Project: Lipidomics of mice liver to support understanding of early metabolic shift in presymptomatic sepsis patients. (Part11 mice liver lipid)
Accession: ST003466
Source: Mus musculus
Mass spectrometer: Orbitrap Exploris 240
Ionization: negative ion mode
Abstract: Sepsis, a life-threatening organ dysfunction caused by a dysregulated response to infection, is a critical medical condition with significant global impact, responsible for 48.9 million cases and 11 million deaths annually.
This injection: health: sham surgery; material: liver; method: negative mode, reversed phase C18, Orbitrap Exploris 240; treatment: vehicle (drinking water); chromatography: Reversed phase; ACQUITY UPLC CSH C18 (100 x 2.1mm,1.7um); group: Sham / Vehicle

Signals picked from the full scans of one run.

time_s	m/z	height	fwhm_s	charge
633	1070.145	1.9e5	9	-
634	1145.199	5.9e5	19	1
634	1148.198	3.9e5	19	1
634	1027.460	1.8e5	5	-
634	1110.181	1.6e5	12	-
635	1125.174	1.3e6	6	-
635	1120.136	4.7e5	20	-
635	1164.122	3.2e5	21	-
635	1067.219	2.7e5	8	1
635	1030.168	2.0e5	11	-
635	1013.200	4.3e5	10	-
635	943.185	2.2e5	10	-
635	892.177	2.0e5	9	-
635	1163.203	1.7e5	11	-
636	945.182	2.7e5	8	1
636	1128.114	1.5e5	5	-
637	860.541	2.7e5	8	-
637	944.186	2.2e5	9	-
637	979.163	1.5e5	9	-
637	978.158	1.5e5	7	-
637	1108.109	1.4e6	12	1
637	1011.201	5.1e5	10	1
637	922.512	1.6e5	7	-
638	876.145	5.3e5	12	-
638	1014.200	2.9e5	11	-
638	879.129	2.1e5	10	-
638	1164.204	1.4e5	11	-
639	1111.107	2.5e5	12	1
639	970.192	2.2e5	12	-
639	1003.168	1.9e5	8	-
639	804.105	3.9e5	10	1
639	1142.080	1.9e5	11	1
639	434.872	1.7e5	155	-
640	893.155	1.5e6	11	1
640	965.195	1.4e6	12	1
640	803.105	4.8e5	10	-
640	877.139	4.0e5	13	1
640	584.526	1.9e5	11	1
640	875.145	5.9e5	12	-
640	1004.168	1.5e5	9	1
640	1002.173	1.4e5	9	-
641	1129.177	2.6e5	11	1
651	744.139	6.2e5	9	-
651	801.126	2.3e5	9	1
651	228.960	1.5e5	44	-
652	977.152	3.8e5	10	1
652	819.594	2.8e5	14	-
652	880.606	3.2e5	11	1
653	210.950	1.2e6	37	-
653	810.526	9.2e5	11	1
653	743.139	8.1e5	10	-
653	924.594	5.4e5	13	1
653	872.497	5.0e5	12	1
653	745.138	4.6e5	10	1
653	940.484	3.2e5	11	1
653	891.176	3.0e5	8	1
653	878.513	3.0e5	12	1
653	800.497	1.8e5	12	-
653	1008.471	1.5e5	13	1
654	256.955	1.1e6	40	-
654	954.122	6.2e5	11	-
654	818.591	5.0e5	15	-
654	1131.131	3.2e5	11	1
654	1054.552	2.0e5	13	-
654	987.568	1.6e5	13	-
654	956.120	3.1e5	13	-
654	846.577	1.7e5	12	1
654	935.111	1.5e5	11	-
655	221.025	6.4e5	25	-
655	992.581	1.9e5	13	1
655	204.974	1.5e5	114	-
656	986.564	3.1e5	13	-
656	953.122	6.6e5	12	-
656	493.242	6.6e5	21	1
656	955.121	5.7e5	12	-
656	299.002	5.3e5	26	-
656	346.018	3.2e5	22	-
657	1071.166	8.1e5	11	1
657	1089.160	2.2e5	27	1
657	252.997	2.0e5	22	-
658	750.544	6.2e5	11	1
658	219.845	4.4e5	110	-
658	221.842	2.8e5	114	-
658	1061.138	2.1e5	25	1
658	1139.154	3.8e5	15	1
658	1064.136	1.9e5	25	1
658	957.119	1.9e5	12	-
659	341.049	3.6e5	150	-
659	769.558	2.2e5	15	1
660	774.544	6.0e5	11	1
660	1088.158	2.3e5	29	-
660	1063.137	2.4e5	27	-
665	790.596	2.3e5	16	1
668	1199.031	1.5e5	13	1
669	1187.136	3.0e5	23	1
670	844.607	1.6e5	19	1
670	804.553	1.4e5	11	-
670	1198.030	2.0e5	13	-
672	868.607	3.0e5	13	1
676	1071.168	3.7e5	12	1
681	976.018	1.6e5	10	1
682	977.153	1.4e6	11	1
682	988.046	9.6e5	11	1
682	986.048	8.0e5	11	1
682	996.077	4.4e5	11	1
682	978.018	2.8e5	11	1
682	1006.105	1.5e5	7	1
684	949.158	3.4e5	13	1
684	861.184	2.4e5	10	1
684	815.178	2.0e5	11	1
692	800.341	1.5e5	9	1
692	780.554	2.4e5	16	1
700	844.607	4.0e5	15	1
700	792.554	2.9e5	13	-
702	793.558	1.5e5	13	1
704	768.554	1.2e6	12	1
704	1030.157	1.8e5	17	1
704	836.541	1.5e5	11	1
704	955.121	1.5e5	19	-
706	1027.161	1.0e6	19	1
706	953.121	1.9e5	19	1
706	1198.030	1.5e5	11	1
708	1187.135	1.7e5	15	1
713	750.544	7.9e5	12	1
713	1231.194	1.5e5	13	1
713	1116.212	1.5e5	11	1
714	882.622	1.8e5	13	-
717	906.622	2.0e5	14	-
718	830.646	1.8e5	14	1
718	803.627	2.3e5	13	-
718	1057.225	1.6e5	12	1
720	829.643	3.5e5	14	-
722	781.558	2.9e5	12	1
722	875.145	1.8e5	14	-
722	1102.087	4.1e5	8	1
722	1138.064	3.6e5	10	1
722	1100.088	3.2e5	9	1
722	1136.067	2.9e5	10	1
722	1093.061	2.5e5	10	1
722	1090.059	1.9e5	10	-
722	1128.042	1.7e5	10	1
722	1110.124	1.6e5	6	1
724	1127.169	6.8e5	12	1
724	966.195	5.6e5	13	1
724	780.554	5.5e5	12	-
724	1001.172	5.5e5	11	1
724	1081.188	5.0e5	12	1
724	1029.192	4.9e5	9	1
724	893.155	4.5e5	11	1
724	1099.170	2.3e5	12	1
724	965.195	5.7e5	14	-
724	1092.059	3.0e5	10	-
724	1091.063	2.2e5	10	-
724	876.145	1.5e5	14	1
726	1079.188	5.0e5	12	1
726	1031.193	2.7e5	12	1
726	1131.169	2.2e5	12	-
726	1052.188	1.5e5	10	1
726	1024.178	1.9e5	12	-
726	955.121	1.7e5	15	-
727	806.591	3.0e5	15	1
729	954.123	1.7e5	16	-
729	1026.163	1.3e6	14	-
730	217.866	1.4e5	8	-
731	207.837	2.9e5	92	-
731	205.840	2.8e5	88	-
731	249.978	2.6e5	3	-
731	235.926	2.3e5	3	-
731	215.868	2.2e5	3	-
732	1025.162	1.3e6	14	-
732	1027.161	1.2e6	14	1
734	1115.211	1.7e5	13	-
734	1161.219	1.6e5	12	1
734	1153.188	1.5e5	13	1
735	1233.183	2.1e5	13	1
737	1116.212	1.7e5	13	1
737	1231.191	2.2e5	13	1
747	856.661	2.0e5	14	1
748	1034.096	4.8e5	14	-
748	1040.091	1.8e5	14	-
749	855.659	3.9e5	14	-
749	1049.279	2.0e5	11	1
749	1040.229	4.9e5	11	-
749	1085.214	2.5e5	10	-
749	1087.213	2.1e5	11	1
749	968.580	2.0e5	13	-
750	1007.236	5.3e5	12	1
750	962.564	2.6e5	12	1
751	1025.161	1.0e6	12	1
751	900.594	4.6e5	16	1
751	1063.136	2.2e5	11	1
751	1061.143	1.8e5	12	1
751	1030.552	1.7e5	15	1
751	1141.137	3.4e5	14	1
751	1010.235	2.9e5	12	-
751	1041.228	2.0e5	12	1
752	1044.127	1.3e6	15	1
752	1054.157	8.7e5	13	1
752	1036.095	7.6e5	15	1
752	1064.192	2.6e5	9	1
